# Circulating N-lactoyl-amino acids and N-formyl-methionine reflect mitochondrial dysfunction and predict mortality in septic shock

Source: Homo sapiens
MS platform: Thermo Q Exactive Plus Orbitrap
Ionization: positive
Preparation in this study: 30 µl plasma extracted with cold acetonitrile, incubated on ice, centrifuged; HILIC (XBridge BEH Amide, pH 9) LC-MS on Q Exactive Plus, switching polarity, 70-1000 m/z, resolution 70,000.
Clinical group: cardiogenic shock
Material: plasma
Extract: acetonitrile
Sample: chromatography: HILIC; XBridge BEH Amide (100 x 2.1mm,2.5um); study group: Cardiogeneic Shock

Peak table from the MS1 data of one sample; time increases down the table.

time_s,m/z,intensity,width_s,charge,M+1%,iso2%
388,375.098,6.8e4,11,-,-,-
388,380.874,4.8e4,5,-,-,-
388,422.885,4.4e4,6,-,-,-
388,89.042,4.4e4,11,-,-,-
388,208.938,3.6e4,5,-,-,-
390,135.096,1.9e5,18,-,-,-
390,145.097,1.3e5,6,-,-,-
390,368.002,1.2e5,7,-,-,-
390,119.090,8.5e4,21,-,-,-
390,389.984,6.2e4,5,-,-,-
390,89.071,6.2e4,21,-,-,-
390,170.086,4.1e4,6,-,-,-
391,346.020,5.5e5,9,-,-,-
391,108.056,1.5e5,20,-,-,-
391,365.203,1.0e5,7,-,-,-
391,328.926,7.2e4,4,-,-,-
391,352.887,6.6e4,9,-,-,-
391,371.223,5.5e4,6,-,-,-
391,522.944,4.6e4,7,-,-,-
391,345.012,3.8e4,10,-,-,-
392,84.044,7.6e5,15,-,-,-
392,298.101,1.3e5,9,-,-,-
392,213.087,9.7e4,6,-,-,-
392,166.916,7.5e4,9,-,-,-
392,73.076,6.8e4,21,-,-,-
392,497.094,5.5e4,5,-,-,-
392,228.098,4.5e4,7,-,-,-
393,382.837,6.9e5,6,-,-,-
393,132.065,6.4e5,5,-,-,-
393,298.052,4.6e5,12,1,8,8
393,435.016,4.1e5,7,1,15,15
393,247.092,3.3e5,4,-,-,-
393,183.965,3.0e5,6,-,-,-
393,364.171,2.8e5,5,1,18,-
393,137.983,2.6e5,6,-,-,-
393,205.118,2.5e5,24,-,-,-
393,205.082,2.2e5,6,-,-,-
393,502.786,2.1e5,6,-,-,-
393,158.912,2.0e5,7,-,-,-
393,264.884,1.6e5,6,-,-,-
393,257.932,1.6e5,5,-,-,-
393,217.082,1.5e5,6,-,-,-
393,413.034,1.5e5,7,1,24,-
393,144.934,1.3e5,7,-,-,-
393,240.906,1.2e5,6,-,-,-
393,203.102,1.2e5,6,-,-,-
393,286.103,1.1e5,7,-,-,-
393,622.735,9.9e4,5,-,-,-
393,576.947,9.1e4,6,-,-,-
393,192.050,8.9e4,6,-,-,-
393,337.142,8.9e4,10,-,-,-
393,309.129,8.6e4,6,1,29,-
393,122.060,5.7e4,22,-,-,-
393,782.568,5.7e4,17,-,-,-
393,644.717,5.6e4,5,-,-,-
393,305.145,5.4e4,6,-,-,-
393,219.097,4.4e4,7,-,-,-
393,450.992,4.4e4,7,-,-,-
393,279.159,4.3e4,20,-,-,-
393,327.008,4.0e4,20,-,-,-
393,168.065,3.2e4,5,-,-,-
393,290.269,3.0e4,14,-,-,-
393,784.583,3.0e4,6,-,-,-
393,155.070,2.9e4,11,-,-,-
393,112.059,2.8e4,11,-,-,-
393,168.077,2.7e4,12,-,-,-
395,88.076,6.6e5,28,-,-,-
395,132.077,6.2e5,20,-,-,-
395,284.870,4.9e5,9,-,-,-
395,80.049,4.3e5,18,-,-,-
395,118.123,4.0e5,112,-,-,-
395,191.102,3.8e5,21,-,-,-
395,75.055,3.2e5,18,-,-,-
395,278.862,2.8e5,6,-,-,-
395,456.998,2.5e5,9,1,26,17
395,404.818,2.2e5,7,-,-,-
395,398.811,1.4e5,6,-,-,-
395,524.768,1.0e5,6,-,-,-
395,171.076,9.9e4,22,-,-,-
395,231.097,9.1e4,7,-,-,-
395,375.187,8.9e4,9,-,-,-
395,363.223,8.6e4,7,-,-,-
395,518.760,8.4e4,5,-,-,-
395,384.832,8.2e4,5,-,-,-
395,758.569,8.1e4,10,1,41,-
395,214.032,6.9e4,9,-,-,-
395,89.035,6.9e4,7,-,-,-
395,348.070,6.9e4,16,-,-,-
395,554.965,6.4e4,6,-,-,-
395,420.792,6.1e4,6,-,-,-
395,134.117,6.0e4,17,-,-,-
395,99.066,5.6e4,16,-,-,-
395,286.865,4.8e4,6,-,-,-
395,217.107,4.7e4,20,-,-,-
395,101.035,4.6e4,21,-,-,-
395,194.102,4.5e4,16,-,-,-
395,214.089,4.4e4,21,-,-,-
395,546.750,4.2e4,6,-,-,-
395,152.071,4.2e4,17,-,-,-
395,540.742,4.2e4,5,-,-,-
395,696.896,4.1e4,6,-,-,-
395,408.180,3.9e4,6,-,-,-
395,142.123,3.0e4,12,-,-,-
395,148.073,2.8e4,6,-,-,-
395,250.988,2.7e4,7,-,-,-
396,143.118,5.1e5,10,1,9,-
396,74.096,4.0e5,111,-,-,-
396,407.213,3.0e5,6,-,-,-
396,306.852,2.7e5,7,-,-,-
396,180.894,2.6e5,9,-,-,-
396,300.844,1.3e5,7,-,-,-
396,478.980,1.1e5,9,-,-,-
396,426.801,1.1e5,6,-,-,-
396,322.825,8.6e4,7,-,-,-
396,90.055,8.0e4,23,-,-,-
396,126.066,6.1e4,20,-,-,-
396,346.844,5.4e4,7,-,-,-
396,442.774,5.3e4,6,-,-,-
396,276.196,4.2e4,15,-,-,-
396,235.021,4.1e4,6,-,-,-
396,238.092,4.0e4,7,-,-,-
396,128.045,3.9e4,16,-,-,-
396,129.102,3.5e4,21,-,-,-
397,122.081,6.9e5,6,-,-,-
397,246.923,2.9e5,10,-,-,-
397,204.913,2.6e5,9,-,-,-
397,104.071,2.2e5,32,-,-,-
397,204.110,2.2e5,5,-,-,-
397,114.066,1.8e5,140,-,-,-
397,180.088,1.8e5,6,-,-,-
397,125.071,1.6e5,22,-,-,-
397,136.062,1.3e5,20,-,-,-
397,286.916,1.0e5,5,-,-,-
397,270.884,9.6e4,5,-,-,-
397,500.962,6.2e4,9,-,-,-
397,220.887,5.7e4,7,-,-,-
397,131.118,5.5e4,18,-,-,-
397,262.897,4.3e4,7,-,-,-
397,472.973,3.0e4,7,-,-,-
398,318.129,2.0e5,22,-,-,-
398,241.129,2.0e5,4,-,-,-
398,157.061,1.2e5,20,-,-,-
398,120.056,5.5e4,21,-,-,-
398,117.066,5.4e4,22,-,-,-
398,85.040,5.1e4,21,-,-,-
398,89.079,3.3e4,18,-,-,-
400,127.050,1.9e5,15,-,-,-
400,124.037,1.6e5,16,-,-,-
400,145.061,9.3e4,4,-,-,-
401,88.038,5.6e5,6,-,-,-
401,143.081,5.5e5,7,-,-,-
401,315.055,3.6e5,14,-,-,-
401,937.206,2.1e5,8,-,-,-
401,641.106,1.1e5,8,-,-,-
401,71.060,9.1e4,4,-,-,-
402,349.017,7.7e5,16,-,-,-
402,86.060,7.5e5,5,-,-,-
402,80.049,4.9e5,9,-,-,-
402,146.044,3.5e5,7,-,-,-
402,351.013,3.1e5,18,-,-,-
402,75.947,2.6e5,12,-,-,-
402,74.060,2.5e5,18,-,-,-
402,73.398,2.4e5,5,-,-,-
402,78.768,2.3e5,15,-,-,-
402,217.082,2.3e5,13,-,-,-
402,638.099,1.8e5,10,-,-,-
402,236.089,1.8e5,16,-,-,-
402,75.945,1.6e5,10,-,-,-
403,88.039,8.2e5,6,-,-,-
403,328.081,6.2e5,6,-,-,-
403,676.046,4.9e5,6,1,41,-
403,77.800,4.0e5,5,-,-,-
403,376.063,4.0e5,6,-,-,-
403,627.127,3.9e5,6,-,-,-
403,369.000,2.7e5,15,-,-,-
403,310.070,2.4e5,5,-,-,-
403,646.120,2.3e5,12,-,-,-
403,73.524,2.2e5,7,-,-,-
403,134.045,2.1e5,10,-,-,-
403,125.986,1.8e5,6,-,-,-
403,176.055,1.7e5,10,-,-,-
403,73.563,1.5e5,6,-,-,-
403,101.047,1.3e5,7,-,-,-
404,349.054,8.0e5,7,-,-,-
404,665.075,7.6e5,5,1,27,-
404,166.026,4.8e5,7,-,-,-
404,661.583,4.5e5,6,-,-,-
404,339.035,3.8e5,7,-,-,-
404,82.759,3.2e5,7,-,-,-
404,498.060,3.1e5,6,-,-,-
404,429.012,2.6e5,8,-,-,-
404,85.076,2.1e5,10,-,-,-
404,826.100,2.1e5,6,-,-,-
404,140.001,2.0e5,6,-,-,-
404,679.055,1.8e5,5,-,-,-
404,97.076,9.6e4,14,-,-,-
405,331.546,6.6e5,6,-,-,-
405,83.060,5.7e5,8,-,-,-
405,507.054,3.7e5,6,-,-,-
405,101.071,2.5e5,55,-,-,-
